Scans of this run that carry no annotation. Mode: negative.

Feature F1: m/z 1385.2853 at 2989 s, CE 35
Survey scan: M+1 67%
-----
403.035: 23
888.001: 37
1099.408: 25
1210.225: 23
1236.876: 24
1296.063: 100
1298.209: 21
1313.715: 19
1349.349: 25
1366.626: 42
-----

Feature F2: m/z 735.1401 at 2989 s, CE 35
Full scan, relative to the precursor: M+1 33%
-----
647.131: 10
648.261: 14
649.285: 100
692.959: 2
719.311: 2
-----

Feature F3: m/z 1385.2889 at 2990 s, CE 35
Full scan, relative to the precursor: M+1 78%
-----
580.977: 25
593.022: 22
603.525: 21
647.642: 52
669.159: 100
720.182: 59
734.328: 18
1157.291: 75
1354.149: 72
1365.970: 29
-----

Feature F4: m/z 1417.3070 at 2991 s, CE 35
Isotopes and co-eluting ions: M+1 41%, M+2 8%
-----
473.045: 27
1126.968: 100
-----

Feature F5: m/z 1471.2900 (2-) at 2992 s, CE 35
-----
635.040: 43
647.264: 33
1032.661: 84
1352.388: 98
1389.791: 100
-----

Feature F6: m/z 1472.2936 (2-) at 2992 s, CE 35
-----
545.184: 2
587.179: 42
605.197: 13
647.210: 100
734.859: 22
1119.702: 3
1339.338: 4
1426.428: 3
-----

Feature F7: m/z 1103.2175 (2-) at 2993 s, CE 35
-----
389.367: 23
453.283: 12
605.369: 19
627.092: 33
703.201: 55
907.527: 18
923.383: 15
941.236: 54
945.090: 14
963.355: 21
1013.434: 72
1015.391: 14
1057.260: 53
1059.303: 60
1085.747: 100
-----

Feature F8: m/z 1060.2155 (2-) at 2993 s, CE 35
-----
607.324: 11
648.842: 20
775.508: 27
846.091: 29
928.424: 26
937.865: 23
955.266: 31
973.369: 100
998.395: 29
1000.476: 13
1016.347: 23
1024.260: 30
1042.073: 29
1042.703: 32
-----

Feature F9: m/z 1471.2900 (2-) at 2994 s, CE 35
-----
734.388: 57
789.629: 100
1353.996: 27
1426.308: 55
1452.416: 21
-----

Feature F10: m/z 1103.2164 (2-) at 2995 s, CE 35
-----
391.120: 22
590.579: 13
606.419: 33
615.014: 10
717.873: 16
759.316: 29
775.715: 18
779.573: 30
852.093: 13
916.399: 33
927.563: 100
948.184: 13
1001.388: 25
1031.057: 18
1041.467: 33
1059.834: 44
1085.704: 73
-----

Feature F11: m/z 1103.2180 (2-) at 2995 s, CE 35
-----
562.986: 27
615.271: 39
677.745: 94
693.727: 43
743.285: 33
808.609: 51
820.998: 19
837.242: 30
951.252: 43
978.684: 31
981.524: 35
993.410: 25
1020.458: 27
1041.343: 22
1058.493: 78
1070.210: 81
1084.283: 100
1085.439: 35
-----

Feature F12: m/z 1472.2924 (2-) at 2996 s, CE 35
-----
587.289: 45
605.149: 10
647.140: 100
734.466: 8
735.087: 29
1426.385: 4
-----

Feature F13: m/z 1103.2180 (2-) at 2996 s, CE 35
-----
397.115: 30
539.102: 25
568.548: 18
586.962: 21
612.837: 22
618.872: 64
673.464: 19
795.235: 39
925.361: 24
928.478: 36
941.437: 21
942.433: 100
965.062: 68
1011.752: 44
1013.894: 73
1044.065: 38
1060.502: 37
1086.039: 17
-----

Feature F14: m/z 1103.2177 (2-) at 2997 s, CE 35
-----
762.966: 68
779.409: 19
816.355: 20
923.655: 27
926.368: 12
946.355: 26
990.806: 40
1043.662: 21
1058.939: 100
1073.427: 12
1084.701: 16
-----

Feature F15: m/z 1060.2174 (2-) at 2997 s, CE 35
-----
448.085: 54
546.128: 21
563.494: 30
577.372: 30
645.889: 24
686.385: 64
750.585: 40
914.562: 44
916.130: 90
958.579: 51
972.226: 33
973.680: 100
1026.447: 27
1028.319: 44
1042.339: 80
-----

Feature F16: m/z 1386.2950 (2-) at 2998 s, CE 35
-----
587.033: 32
647.327: 100
734.692: 26
759.228: 29
930.237: 29
-----

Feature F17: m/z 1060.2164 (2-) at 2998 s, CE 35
-----
417.383: 21
431.091: 20
454.323: 25
485.332: 20
571.210: 23
607.199: 43
615.073: 26
686.926: 42
738.985: 17
897.587: 41
931.536: 18
953.261: 29
1015.553: 47
1016.489: 30
1039.705: 52
1040.810: 27
1041.459: 25
1042.430: 100
-----

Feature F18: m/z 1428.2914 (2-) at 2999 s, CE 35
-----
819.470: 65
922.871: 71
962.369: 59
1384.485: 66
1396.216: 100
-----

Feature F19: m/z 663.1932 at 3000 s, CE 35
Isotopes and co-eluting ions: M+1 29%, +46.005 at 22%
-----
545.305: 14
563.096: 13
603.246: 5
605.217: 13
617.129: 3
619.188: 100
621.408: 5
645.127: 31
-----

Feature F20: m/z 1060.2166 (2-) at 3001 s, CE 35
-----
484.354: 72
598.949: 57
615.879: 17
646.864: 16
721.545: 20
880.790: 27
894.377: 20
915.223: 23
916.282: 54
940.276: 32
957.475: 95
979.490: 28
981.570: 22
1005.250: 35
1015.310: 56
1016.206: 54
1042.557: 100
1402.759: 13
-----

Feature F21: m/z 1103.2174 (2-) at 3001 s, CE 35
-----
388.535: 30
472.207: 46
625.793: 100
728.906: 42
927.485: 23
928.261: 26
941.612: 84
942.801: 20
995.276: 16
1014.538: 26
1015.639: 11
1043.503: 23
1072.420: 86
1085.488: 23
-----

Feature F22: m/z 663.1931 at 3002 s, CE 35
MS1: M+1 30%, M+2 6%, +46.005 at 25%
-----
545.212: 19
563.246: 9
605.230: 4
619.217: 100
645.233: 38
-----

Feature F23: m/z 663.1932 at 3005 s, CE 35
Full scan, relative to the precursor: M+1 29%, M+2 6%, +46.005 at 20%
-----
545.226: 4
546.266: 12
564.292: 5
619.114: 6
620.218: 100
646.265: 42
-----

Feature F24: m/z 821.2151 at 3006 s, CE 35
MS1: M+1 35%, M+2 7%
-----
777.259: 100
-----

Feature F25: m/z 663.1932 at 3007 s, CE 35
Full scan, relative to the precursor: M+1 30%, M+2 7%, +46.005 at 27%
-----
545.440: 5
546.358: 15
564.226: 7
619.318: 13
620.199: 100
645.632: 8
646.286: 39
-----

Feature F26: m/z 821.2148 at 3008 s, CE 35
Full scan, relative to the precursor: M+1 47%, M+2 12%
-----
777.207: 100
-----

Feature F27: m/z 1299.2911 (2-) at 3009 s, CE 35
-----
469.222: 44
617.138: 34
1058.133: 21
1179.615: 100
-----

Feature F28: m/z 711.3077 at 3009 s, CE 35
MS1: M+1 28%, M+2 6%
-----
371.228: 3
393.448: 3
416.957: 6
447.061: 5
507.183: 3
534.352: 14
535.518: 24
578.759: 5
609.323: 4
625.359: 3
650.392: 22
651.467: 15
667.396: 100
668.151: 6
668.931: 9
675.462: 4
692.658: 13
693.345: 22
-----

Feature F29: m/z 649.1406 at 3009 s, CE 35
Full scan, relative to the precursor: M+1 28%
-----
315.183: 44
417.238: 9
429.093: 8
447.413: 9
473.333: 15
474.345: 31
475.381: 28
489.190: 9
519.175: 25
576.318: 7
589.207: 26
590.287: 16
591.342: 100
607.384: 40
609.146: 85
632.240: 20
633.274: 53
636.113: 8
-----

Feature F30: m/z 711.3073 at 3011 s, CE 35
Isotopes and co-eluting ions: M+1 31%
-----
667.344: 100
-----

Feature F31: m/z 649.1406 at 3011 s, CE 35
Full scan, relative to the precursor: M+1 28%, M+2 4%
-----
315.191: 23
357.143: 15
474.415: 59
475.399: 42
489.432: 11
519.422: 18
577.434: 11
588.055: 10
589.096: 16
590.229: 42
591.265: 39
606.323: 15
607.245: 42
608.628: 50
609.362: 30
620.645: 11
632.313: 38
633.438: 100
-----

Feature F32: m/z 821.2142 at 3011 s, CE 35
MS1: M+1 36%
-----
777.136: 15
778.236: 100
-----

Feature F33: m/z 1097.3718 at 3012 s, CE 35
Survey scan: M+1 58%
-----
545.060: 7
579.503: 5
586.730: 3
741.444: 10
919.428: 5
920.574: 17
921.539: 100
972.863: 3
978.266: 3
979.382: 4
1035.626: 8
1037.230: 4
1037.955: 10
1053.332: 32
1079.347: 10
-----

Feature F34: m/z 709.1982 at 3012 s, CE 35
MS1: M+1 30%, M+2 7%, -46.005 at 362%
-----
298.324: 9
349.351: 4
532.131: 4
533.302: 100
551.473: 7
557.508: 5
628.478: 8
635.183: 5
646.611: 17
647.550: 8
648.397: 9
649.248: 16
661.315: 11
664.294: 8
665.436: 18
676.283: 31
690.595: 36
691.435: 8
-----

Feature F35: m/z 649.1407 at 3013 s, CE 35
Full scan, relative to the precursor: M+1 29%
-----
473.297: 10
487.444: 3
587.172: 10
588.104: 10
589.213: 100
605.157: 5
606.411: 14
607.244: 77
631.328: 4
-----

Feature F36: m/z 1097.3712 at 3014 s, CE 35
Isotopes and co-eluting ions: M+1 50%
-----
311.237: 2
509.589: 2
563.364: 4
587.141: 8
640.141: 2
877.688: 5
903.282: 5
921.301: 100
935.121: 5
956.673: 3
1035.143: 3
1037.156: 10
1053.527: 32
1079.369: 9
-----

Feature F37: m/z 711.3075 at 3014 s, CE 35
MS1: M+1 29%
-----
354.308: 17
430.504: 16
480.921: 31
482.757: 16
513.657: 39
524.987: 17
533.232: 16
534.443: 23
535.317: 100
561.759: 16
565.698: 17
651.584: 56
652.652: 21
667.277: 46
668.304: 81
669.282: 61
670.638: 57
693.598: 39
-----

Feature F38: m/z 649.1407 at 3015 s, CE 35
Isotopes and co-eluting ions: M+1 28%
-----
473.431: 5
587.123: 8
588.180: 38
589.204: 100
605.366: 6
606.230: 30
607.215: 90
631.295: 3
-----

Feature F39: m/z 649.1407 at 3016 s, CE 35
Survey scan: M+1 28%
-----
374.338: 4
390.420: 4
473.327: 63
474.329: 4
487.340: 16
518.180: 3
520.770: 3
588.968: 28
590.167: 100
590.781: 4
596.867: 7
605.557: 4
606.673: 6
607.438: 24
608.254: 63
613.204: 4
631.528: 20
632.562: 5
-----

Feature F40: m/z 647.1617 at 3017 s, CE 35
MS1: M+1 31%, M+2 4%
-----
587.173: 77
605.165: 100
-----

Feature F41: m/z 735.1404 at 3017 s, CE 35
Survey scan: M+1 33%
-----
269.174: 8
523.083: 9
545.218: 29
559.471: 24
560.468: 19
563.290: 46
564.311: 35
573.386: 10
648.183: 100
649.385: 54
650.358: 33
673.340: 12
674.750: 10
691.449: 49
692.448: 31
699.506: 13
717.422: 46
718.243: 14
-----

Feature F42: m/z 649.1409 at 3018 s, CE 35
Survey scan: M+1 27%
-----
314.945: 4
382.816: 3
415.663: 4
473.366: 88
474.501: 8
487.404: 8
491.259: 4
508.250: 3
587.365: 9
588.278: 11
589.263: 25
590.239: 96
605.008: 14
605.615: 4
606.850: 16
608.098: 100
631.270: 20
632.350: 4
-----

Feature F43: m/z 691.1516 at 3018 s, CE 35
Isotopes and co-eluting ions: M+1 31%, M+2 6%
-----
355.094: 3
514.479: 2
545.296: 6
563.345: 6
572.402: 6
589.419: 28
590.361: 100
629.478: 2
630.388: 3
646.620: 11
647.317: 22
658.142: 5
659.357: 2
672.320: 3
-----

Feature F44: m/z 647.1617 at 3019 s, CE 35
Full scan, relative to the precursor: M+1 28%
-----
587.243: 67
605.182: 100
-----

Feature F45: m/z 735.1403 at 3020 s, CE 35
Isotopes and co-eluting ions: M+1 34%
-----
473.266: 20
544.715: 24
545.407: 18
559.344: 34
560.365: 14
563.353: 70
564.283: 17
645.189: 26
647.537: 20
648.232: 33
649.315: 100
673.086: 12
691.374: 69
692.186: 34
699.633: 13
717.278: 81
718.348: 27
721.560: 17
-----

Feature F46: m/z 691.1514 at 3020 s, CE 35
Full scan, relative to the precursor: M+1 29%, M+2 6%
-----
421.333: 3
471.452: 4
472.361: 3
515.332: 8
545.277: 12
563.221: 18
571.215: 4
589.650: 40
590.321: 100
591.220: 4
628.294: 3
630.572: 4
645.873: 10
646.486: 8
647.155: 31
648.754: 9
672.505: 4
673.344: 3
-----

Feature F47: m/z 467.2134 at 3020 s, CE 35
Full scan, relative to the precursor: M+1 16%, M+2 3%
-----
138.994: 3
140.897: 2
145.030: 4
156.977: 19
161.043: 15
174.971: 44
273.030: 6
291.256: 80
349.124: 22
387.181: 4
389.153: 2
405.253: 12
407.278: 82
421.191: 13
423.372: 8
431.287: 5
449.223: 100
450.752: 3
-----

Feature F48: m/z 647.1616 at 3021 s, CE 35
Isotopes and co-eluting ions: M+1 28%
-----
587.296: 97
588.265: 49
605.264: 100
606.163: 59
-----

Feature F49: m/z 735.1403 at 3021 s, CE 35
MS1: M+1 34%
-----
545.299: 2
561.202: 5
564.291: 5
607.345: 2
615.638: 3
617.390: 2
647.455: 16
648.172: 16
649.205: 100
650.400: 3
651.306: 3
676.395: 3
692.274: 4
693.266: 8
705.423: 3
707.314: 6
718.383: 8
719.468: 5
-----

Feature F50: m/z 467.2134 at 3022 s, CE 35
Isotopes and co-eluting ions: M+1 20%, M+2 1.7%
-----
151.109: 2
156.948: 8
158.871: 3
161.047: 12
174.853: 28
291.251: 49
293.186: 2
334.341: 3
349.201: 13
387.366: 7
405.218: 15
407.201: 45
410.474: 3
421.274: 7
423.153: 5
431.333: 6
449.291: 100
-----

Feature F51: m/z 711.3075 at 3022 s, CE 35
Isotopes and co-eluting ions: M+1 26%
-----
418.332: 4
448.181: 8
475.363: 9
476.346: 5
508.133: 6
530.442: 15
535.385: 38
536.393: 27
588.100: 11
650.338: 10
651.594: 23
665.650: 9
667.414: 9
668.592: 100
670.367: 8
691.369: 4
693.440: 17
694.439: 21
-----

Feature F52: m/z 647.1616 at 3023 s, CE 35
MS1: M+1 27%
-----
587.219: 69
588.225: 77
605.219: 79
606.147: 100
-----

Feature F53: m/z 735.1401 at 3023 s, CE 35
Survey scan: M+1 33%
-----
557.826: 5
560.366: 4
561.471: 15
575.351: 4
615.332: 6
639.354: 3
647.288: 13
649.181: 100
650.599: 13
651.339: 9
676.315: 6
692.311: 7
693.279: 13
706.038: 4
707.391: 13
714.185: 4
718.307: 8
719.331: 24
-----

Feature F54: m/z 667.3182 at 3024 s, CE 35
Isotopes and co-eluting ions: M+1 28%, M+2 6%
-----
287.330: 3
431.407: 17
449.457: 20
491.334: 100
545.342: 4
563.346: 8
605.356: 7
607.378: 3
623.379: 3
649.390: 19
-----

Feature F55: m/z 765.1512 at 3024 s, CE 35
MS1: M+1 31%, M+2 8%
-----
314.784: 7
399.150: 8
417.221: 50
519.092: 22
561.148: 10
567.359: 13
601.365: 7
603.392: 10
619.266: 86
631.331: 8
646.537: 9
674.300: 6
677.147: 19
679.163: 100
717.341: 9
721.205: 30
746.094: 22
746.994: 20
-----

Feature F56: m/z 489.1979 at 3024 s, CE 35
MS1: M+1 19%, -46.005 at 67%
-----
284.121: 21
285.119: 100
327.174: 3
429.207: 5
443.268: 16
447.183: 5
-----

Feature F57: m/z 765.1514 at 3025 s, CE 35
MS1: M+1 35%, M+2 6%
-----
399.106: 9
417.192: 38
447.117: 4
519.260: 32
560.992: 19
601.230: 12
619.319: 100
633.355: 4
643.526: 6
644.221: 6
675.073: 8
677.197: 23
678.605: 17
679.249: 68
720.255: 9
721.382: 33
746.396: 13
747.300: 19
-----

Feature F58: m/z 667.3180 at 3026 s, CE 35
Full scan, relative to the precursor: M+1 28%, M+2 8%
-----
287.254: 3
431.293: 18
449.312: 25
491.303: 100
545.393: 4
563.350: 10
605.401: 9
607.453: 3
623.310: 3
648.607: 2
649.431: 17
-----

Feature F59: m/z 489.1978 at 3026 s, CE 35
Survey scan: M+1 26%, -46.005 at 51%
-----
284.038: 16
285.068: 100
429.105: 5
443.272: 20
447.154: 4
-----

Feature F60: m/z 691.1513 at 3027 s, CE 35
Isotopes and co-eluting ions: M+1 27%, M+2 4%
-----
269.157: 13
399.281: 14
515.224: 65
516.096: 14
560.462: 14
563.242: 57
590.915: 31
615.331: 22
617.359: 15
629.327: 13
631.149: 20
641.254: 19
647.175: 76
648.333: 30
655.385: 30
659.301: 100
663.297: 11
673.289: 94
-----

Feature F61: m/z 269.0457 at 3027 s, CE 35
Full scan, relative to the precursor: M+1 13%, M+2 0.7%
-----
117.036: 5
149.059: 25
151.022: 14
159.091: 6
169.051: 10
180.046: 5
181.092: 24
183.090: 16
196.055: 15
197.129: 31
201.067: 22
210.148: 5
223.970: 28
225.110: 100
226.080: 9
227.067: 29
241.130: 6
251.173: 5
-----

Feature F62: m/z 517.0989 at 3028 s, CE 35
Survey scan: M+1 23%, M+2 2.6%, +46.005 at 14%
-----
226.133: 10
269.319: 28
285.121: 37
311.098: 11
331.347: 13
337.010: 20
351.262: 12
357.336: 14
369.358: 16
457.503: 13
471.566: 16
472.796: 23
473.478: 100
475.402: 12
489.405: 38
494.761: 11
499.456: 14
502.281: 11
-----

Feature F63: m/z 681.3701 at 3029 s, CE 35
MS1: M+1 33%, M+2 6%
-----
323.126: 4
337.116: 3
343.332: 21
487.348: 3
503.393: 4
505.439: 68
545.454: 8
563.415: 4
575.410: 6
601.402: 9
619.535: 4
621.443: 19
637.318: 3
639.396: 3
645.404: 9
651.253: 18
662.519: 9
663.421: 100
-----

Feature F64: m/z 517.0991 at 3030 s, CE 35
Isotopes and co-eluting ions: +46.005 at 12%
-----
178.093: 18
259.061: 22
268.196: 20
269.026: 49
270.216: 19
333.966: 21
337.075: 64
349.367: 28
373.232: 24
410.115: 19
435.422: 30
457.253: 78
472.344: 41
473.170: 100
485.106: 45
498.018: 19
499.276: 19
501.202: 23
-----

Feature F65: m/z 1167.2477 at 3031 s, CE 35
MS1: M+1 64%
-----
441.331: 4
473.408: 3
605.148: 100
707.389: 4
721.030: 4
769.831: 3
834.136: 6
990.383: 3
991.876: 8
994.192: 3
1029.586: 2
1107.388: 2
1122.863: 10
1124.946: 6
1149.496: 5
-----

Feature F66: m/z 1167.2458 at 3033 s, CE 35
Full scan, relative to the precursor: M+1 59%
-----
356.896: 3
473.182: 3
559.580: 3
605.163: 100
621.240: 4
648.582: 3
656.466: 2
710.651: 2
799.121: 3
823.298: 4
1006.998: 9
1032.759: 3
1122.573: 4
1123.301: 7
-----

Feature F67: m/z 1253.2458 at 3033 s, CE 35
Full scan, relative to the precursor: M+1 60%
-----
560.232: 100
645.616: 34
1163.694: 24
1195.256: 28
-----

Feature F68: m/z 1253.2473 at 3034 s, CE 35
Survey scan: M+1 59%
-----
476.981: 28
564.442: 30
765.359: 100
1077.435: 38
1091.854: 62
1175.232: 45
1209.436: 35
1234.592: 97
-----

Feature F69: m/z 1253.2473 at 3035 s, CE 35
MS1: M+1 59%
-----
621.401: 26
691.319: 23
897.282: 11
914.763: 21
983.327: 11
1054.013: 29
1167.839: 17
1218.186: 16
1235.495: 100
1236.113: 14
-----

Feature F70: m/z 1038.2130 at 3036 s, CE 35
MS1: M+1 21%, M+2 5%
-----
397.046: 3
413.077: 3
471.309: 4
473.128: 61
474.163: 100
475.177: 88
476.258: 42
545.208: 4
617.373: 3
653.244: 3
796.896: 3
803.224: 5
812.399: 4
861.433: 8
947.826: 3
992.094: 3
993.072: 15
993.829: 9
-----

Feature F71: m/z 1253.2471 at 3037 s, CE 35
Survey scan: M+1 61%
-----
604.501: 67
617.310: 100
665.479: 80
802.555: 98
899.837: 94
1168.513: 93
-----

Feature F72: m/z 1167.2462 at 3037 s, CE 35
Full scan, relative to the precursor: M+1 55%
-----
473.326: 9
563.400: 29
564.504: 14
581.194: 9
605.282: 100
606.225: 83
764.490: 9
961.661: 19
1052.363: 6
1079.639: 14
1123.660: 12
1150.124: 14
-----

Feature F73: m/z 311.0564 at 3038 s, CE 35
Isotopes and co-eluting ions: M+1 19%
-----
268.050: 100
283.148: 8
-----

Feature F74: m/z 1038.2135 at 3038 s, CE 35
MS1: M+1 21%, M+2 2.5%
-----
311.162: 4
335.313: 3
473.173: 92
474.182: 100
475.210: 88
476.202: 48
516.155: 4
563.244: 7
615.101: 3
646.538: 4
653.407: 2
861.523: 4
918.108: 2
945.207: 3
949.377: 3
993.012: 9
993.816: 7
1020.077: 7
-----

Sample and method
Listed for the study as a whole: Petroselinum crispum, blank sample
MS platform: LTQ-FT (Thermo Fisher Scientific)
Sample: organism: Petroselinum crispum; tissue: shoot; treatment: greenhouse grown, 34S labeled; cultivar: Paramount
Study: LC-MS analysis of parsley
